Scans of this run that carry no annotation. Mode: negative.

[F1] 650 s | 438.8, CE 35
153.9 = 3
245.9 = 7
261.0 = 13
262.9 = 23
265.0 = 4
270.9 = 2
278.9 = 5
309.0 = 6
310.9 = 7
346.0 = 6
353.7 = 8
354.8 = 100
364.7 = 9
367.0 = 3
370.9 = 2
420.0 = 5

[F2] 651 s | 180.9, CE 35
96.9 = 100
163.1 = 1

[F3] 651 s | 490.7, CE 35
216.9 = 30
217.9 = 3
218.9 = 8
233.1 = 5
235.0 = 6
260.0 = 1
292.9 = 1
295.0 = 1
309.0 = 1
310.9 = 1
313.1 = 4
322.9 = 1
353.0 = 3
354.8 = 9
355.4 = 3
388.6 = 2
393.1 = 3
405.6 = 5
406.9 = 84
422.8 = 7
426.8 = 2
438.7 = 3
444.9 = 100
468.0 = 1

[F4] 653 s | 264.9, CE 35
96.8 = 3
180.9 = 100
218.9 = 47

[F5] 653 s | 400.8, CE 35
228.0 = 38
243.8 = 52
261.0 = 53
262.8 = 100
264.9 = 24
311.2 = 6
333.1 = 10

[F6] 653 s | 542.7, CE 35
232.9 = 11
406.8 = 100

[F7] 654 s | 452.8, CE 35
277.0 = 93
278.3 = 10
279.0 = 100
293.0 = 4
295.0 = 9
310.8 = 2

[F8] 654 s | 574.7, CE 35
400.9 = 8
401.9 = 27
406.9 = 4
418.0 = 13
436.9 = 100
438.8 = 82
447.1 = 7
484.8 = 16
488.8 = 14
491.0 = 23

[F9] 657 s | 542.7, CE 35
232.8 = 14
406.9 = 100

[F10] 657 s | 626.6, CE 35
277.0 = 1
278.9 = 2
294.8 = 1
450.9 = 39
452.9 = 100
453.8 = 4
454.9 = 1
468.7 = 4
484.8 = 1
488.9 = 1
490.9 = 1

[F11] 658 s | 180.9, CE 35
96.8 = 100
163.1 = 1

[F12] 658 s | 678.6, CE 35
233.0 = 4
406.9 = 3
541.4 = 1
542.8 = 100
580.9 = 1
594.8 = 3

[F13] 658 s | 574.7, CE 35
400.5 = 3
401.8 = 13
434.8 = 24
436.8 = 66
438.1 = 1
439.0 = 100
484.5 = 2
488.8 = 11
490.7 = 7

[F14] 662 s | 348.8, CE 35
179.7 = 6
186.9 = 7
190.0 = 8
191.9 = 5
219.0 = 13
253.0 = 2
262.6 = 8
264.1 = 20
264.9 = 100
279.0 = 22
292.6 = 8
302.8 = 14
308.9 = 4
331.2 = 15

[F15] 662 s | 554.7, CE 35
293.0 = 1
302.8 = 2
308.9 = 2
377.9 = 3
380.1 = 4
386.9 = 8
417.0 = 1
418.9 = 40
443.3 = 1
444.3 = 3
466.8 = 1
468.8 = 11
470.8 = 100
527.0 = 1

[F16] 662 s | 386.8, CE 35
302.8 = 100

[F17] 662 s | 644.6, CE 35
451.0 = 1
466.8 = 5
468.2 = 1
468.9 = 48
470.1 = 3
470.8 = 43
471.7 = 1
476.6 = 20
485.0 = 3
560.5 = 100

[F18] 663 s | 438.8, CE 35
262.9 = 10
264.0 = 2
270.9 = 2
276.9 = 8
302.0 = 2
308.6 = 7
311.1 = 10
354.9 = 100
366.9 = 3
420.3 = 3

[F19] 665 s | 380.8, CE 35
128.9 = 8
212.9 = 1
245.0 = 3
268.3 = 2
270.3 = 3
271.3 = 1
275.3 = 1
295.0 = 9
296.8 = 100
341.2 = 2

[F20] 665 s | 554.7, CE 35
268.2 = 2
302.9 = 2
378.1 = 2
380.2 = 2
386.7 = 8
419.0 = 1
444.0 = 2
468.8 = 4
470.7 = 100

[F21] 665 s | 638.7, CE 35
386.9 = 2
470.7 = 13
552.0 = 11
554.5 = 100
555.2 = 6

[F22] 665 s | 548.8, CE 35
296.7 = 1
380.6 = 62
412.9 = 1
462.1 = 1
463.9 = 15
464.6 = 100
465.2 = 3
488.7 = 3
501.9 = 2

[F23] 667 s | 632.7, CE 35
296.9 = 5
333.0 = 2
380.6 = 17
422.5 = 2
459.0 = 4
462.0 = 4
463.9 = 7
464.8 = 21
466.7 = 8
469.0 = 2
476.7 = 8
496.6 = 5
522.5 = 2
538.7 = 3
546.1 = 8
548.6 = 100
560.7 = 3

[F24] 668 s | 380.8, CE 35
129.0 = 5
212.8 = 5
270.1 = 1
296.2 = 10
296.8 = 100

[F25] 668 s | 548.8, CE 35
212.4 = 1
213.1 = 2
292.7 = 2
296.7 = 15
326.9 = 4
379.2 = 2
380.6 = 96
386.8 = 12
404.7 = 2
412.0 = 1
417.0 = 4
428.9 = 7
458.8 = 8
462.2 = 5
464.2 = 87
464.9 = 100
476.7 = 2
484.8 = 2
488.7 = 5

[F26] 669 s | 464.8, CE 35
213.0 = 2
296.7 = 24
378.1 = 2
379.1 = 1
380.1 = 9
380.7 = 100
381.5 = 1

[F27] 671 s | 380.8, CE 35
128.9 = 6
212.7 = 10
296.2 = 22
296.9 = 100

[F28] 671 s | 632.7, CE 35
296.8 = 4
302.8 = 1
308.8 = 4
378.1 = 2
380.6 = 13
425.0 = 3
461.9 = 1
464.6 = 36
465.2 = 6
466.8 = 3
470.7 = 7
476.8 = 4
478.7 = 3
496.9 = 1
512.8 = 6
526.2 = 9
535.0 = 5
538.7 = 2
548.5 = 100
560.4 = 11
568.5 = 3
572.4 = 2
586.8 = 8

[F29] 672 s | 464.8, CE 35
213.0 = 1
296.8 = 26
378.4 = 2
380.1 = 22
380.7 = 100
381.4 = 2

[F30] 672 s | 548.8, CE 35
296.9 = 17
380.2 = 38
380.9 = 20
386.2 = 2
400.9 = 1
413.0 = 2
462.0 = 9
464.5 = 100
465.3 = 20

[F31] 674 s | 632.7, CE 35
296.7 = 6
309.2 = 2
380.7 = 11
386.8 = 3
393.1 = 3
458.7 = 3
464.5 = 31
470.6 = 10
526.1 = 7
546.1 = 4
547.1 = 10
548.7 = 100
560.9 = 11
586.0 = 13
587.0 = 2
614.8 = 4

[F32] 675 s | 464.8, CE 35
296.8 = 25
303.0 = 1
378.3 = 2
380.2 = 15
380.8 = 100

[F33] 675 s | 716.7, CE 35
296.7 = 2
380.5 = 5
464.5 = 26
494.8 = 2
546.9 = 4
548.6 = 54
601.9 = 1
605.9 = 2
630.7 = 25
632.6 = 100
633.3 = 1
635.0 = 2
660.6 = 6
670.0 = 2
670.7 = 9
678.7 = 5

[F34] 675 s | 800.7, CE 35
380.5 = 4
455.1 = 2
464.5 = 10
536.9 = 2
547.0 = 2
548.4 = 47
550.9 = 3
556.1 = 1
557.0 = 1
617.0 = 1
632.6 = 28
634.4 = 4
635.0 = 3
641.9 = 1
670.6 = 2
683.0 = 2
714.4 = 6
715.9 = 10
716.5 = 100
717.3 = 2
754.5 = 5
757.3 = 3
764.3 = 4
782.6 = 12

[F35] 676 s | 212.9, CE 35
128.9 = 100

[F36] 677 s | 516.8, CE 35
275.0 = 1
293.2 = 6
297.1 = 5
337.2 = 6
348.7 = 4
387.0 = 2
430.7 = 2
432.9 = 100
450.8 = 3
471.1 = 3
498.0 = 2
498.7 = 4

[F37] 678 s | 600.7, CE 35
264.8 = 2
348.4 = 2
386.8 = 1
389.3 = 2
392.5 = 2
399.9 = 4
422.1 = 1
430.7 = 4
432.4 = 7
438.9 = 3
460.0 = 2
470.7 = 6
480.7 = 3
494.9 = 3
514.9 = 17
516.1 = 9
516.7 = 100
517.4 = 12
554.1 = 12
554.9 = 20
563.9 = 1
582.5 = 80

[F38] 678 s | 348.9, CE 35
180.9 = 2
264.8 = 13
302.9 = 100
330.8 = 23

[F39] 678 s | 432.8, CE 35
258.9 = 8
271.0 = 16
297.0 = 5
312.9 = 5
342.6 = 6
348.3 = 12
348.9 = 76
357.3 = 25
360.9 = 5
377.0 = 48
386.8 = 100
402.5 = 2
413.7 = 11
414.3 = 13

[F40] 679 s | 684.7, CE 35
280.9 = 1
296.6 = 1
380.8 = 1
430.6 = 1
432.5 = 4
464.6 = 3
489.0 = 1
514.8 = 1
516.3 = 15
532.8 = 4
547.0 = 2
548.3 = 5
549.1 = 2
551.8 = 5
587.3 = 1
596.6 = 7
598.7 = 12
600.6 = 100
601.3 = 3
616.8 = 2
623.0 = 6
637.7 = 2
638.7 = 12
648.9 = 4
666.8 = 13
684.4 = 2

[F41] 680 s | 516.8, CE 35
275.3 = 1
337.1 = 3
430.8 = 15
432.9 = 100
470.0 = 1
470.8 = 7
498.9 = 2
499.7 = 3

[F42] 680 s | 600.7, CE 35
213.1 = 2
214.8 = 1
318.3 = 2
388.4 = 2
393.1 = 1
432.6 = 2
435.0 = 3
465.0 = 6
470.7 = 5
489.9 = 3
494.6 = 5
510.7 = 3
514.8 = 26
516.8 = 100
533.1 = 1
545.0 = 2
554.7 = 32
564.0 = 3
582.2 = 22
582.9 = 60
600.9 = 5

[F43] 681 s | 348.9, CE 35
180.9 = 2
264.8 = 12
302.8 = 100
330.9 = 25

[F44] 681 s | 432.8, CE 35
258.9 = 14
264.9 = 45
270.8 = 5
279.2 = 13
343.3 = 11
346.8 = 46
347.7 = 16
348.8 = 100
366.8 = 9
373.0 = 25
377.0 = 35
386.9 = 38
414.8 = 21
433.0 = 46

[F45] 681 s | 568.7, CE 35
393.0 = 1
466.7 = 5
481.8 = 2
482.9 = 14
484.7 = 100
522.9 = 3
550.1 = 3
550.7 = 22

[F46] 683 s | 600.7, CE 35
348.7 = 5
386.9 = 3
388.7 = 2
432.7 = 9
470.7 = 3
494.5 = 2
515.0 = 28
516.2 = 24
516.9 = 100
526.9 = 2
528.9 = 1
537.7 = 1
553.9 = 3
554.9 = 8
581.8 = 2
582.8 = 16

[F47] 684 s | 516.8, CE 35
180.9 = 2
337.1 = 1
348.3 = 4
431.0 = 23
432.3 = 14
433.0 = 100
470.8 = 12

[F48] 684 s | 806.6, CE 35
471.0 = 1
533.8 = 2
552.6 = 4
594.5 = 2
636.7 = 5
637.7 = 2
638.7 = 19
676.3 = 6
701.0 = 2
720.7 = 8
721.8 = 20
722.6 = 100
723.2 = 2
760.6 = 12
788.6 = 4

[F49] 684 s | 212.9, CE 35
128.9 = 100

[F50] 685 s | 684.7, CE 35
303.2 = 3
348.6 = 11
380.5 = 1
432.5 = 14
458.2 = 4
472.3 = 3
473.1 = 5
489.9 = 2
498.3 = 2
515.8 = 4
516.6 = 26
549.0 = 4
598.8 = 17
599.9 = 11
600.7 = 100
601.3 = 1
637.9 = 1
639.0 = 4
666.6 = 5
667.7 = 2

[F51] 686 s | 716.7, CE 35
296.5 = 2
297.1 = 2
362.9 = 1
380.6 = 3
381.3 = 2
463.0 = 2
464.6 = 18
505.0 = 2
545.6 = 4
546.5 = 2
548.5 = 49
566.0 = 1
572.9 = 2
610.6 = 1
632.0 = 18
632.7 = 100
643.9 = 1
669.8 = 11
670.7 = 3
699.0 = 2

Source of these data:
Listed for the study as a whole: Petroselinum crispum, blank sample
Acquired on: LTQ-FT (Thermo Fisher Scientific)
This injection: tissue: root; treatment: cultivation shelf grown; organism: Petroselinum crispum; cultivar: Paramount
Project: LC-MS analysis of parsley
